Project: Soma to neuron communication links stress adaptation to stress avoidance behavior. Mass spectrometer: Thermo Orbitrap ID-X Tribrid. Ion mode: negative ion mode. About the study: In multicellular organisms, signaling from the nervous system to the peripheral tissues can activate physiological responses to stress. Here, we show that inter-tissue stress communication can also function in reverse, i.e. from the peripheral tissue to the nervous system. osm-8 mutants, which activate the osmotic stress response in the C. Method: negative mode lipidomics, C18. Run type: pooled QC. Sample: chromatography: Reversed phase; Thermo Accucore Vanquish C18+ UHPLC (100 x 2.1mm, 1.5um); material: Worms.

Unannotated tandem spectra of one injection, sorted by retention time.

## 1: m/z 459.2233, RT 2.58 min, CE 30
59.0139, 100 / 459.2272, 54 / 89.0247, 41 / 220.0716, 38 / 144.0202, 38

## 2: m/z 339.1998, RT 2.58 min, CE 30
339.2038, 100 / 67.0958, 11 / 56.1379, 10

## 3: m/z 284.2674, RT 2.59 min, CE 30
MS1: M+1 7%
284.2676, 100 / 59.0139, 11 / 131.9378, 8 / 131.9872, 8 / 93.0703, 8 / 87.0090, 7

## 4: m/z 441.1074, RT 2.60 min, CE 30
425.0778, 100 / 396.2973, 56 / 59.0139, 42 / 373.8000, 24

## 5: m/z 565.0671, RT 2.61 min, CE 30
470.9344, 100 / 62.6837, 76 / 106.8282, 76

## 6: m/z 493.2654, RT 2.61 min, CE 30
59.0140, 100 / 268.2371, 84 / 61.9884, 81 / 450.0894, 69 / 476.9063, 67 / 278.9113, 64 / 345.8303, 64 / 199.2291, 61

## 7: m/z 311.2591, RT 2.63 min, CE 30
311.2605, 100 / 51.9713, 12

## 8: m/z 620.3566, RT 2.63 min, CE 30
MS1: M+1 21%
145.0512, 100 / 113.0247, 90 / 267.2331, 56 / 72.8891, 38

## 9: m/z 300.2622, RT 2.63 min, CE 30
300.2614, 100 / 59.0140, 27 / 87.0090, 14

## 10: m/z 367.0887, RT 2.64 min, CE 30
367.0902, 100 / 197.9314, 34 / 185.8767, 33 / 238.0357, 31

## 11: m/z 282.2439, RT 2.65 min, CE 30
280.2270, 100 / 86.8438, 40

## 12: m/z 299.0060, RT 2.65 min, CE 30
217.0020, 100 / 87.0086, 51 / 59.0137, 40 / 148.8926, 20
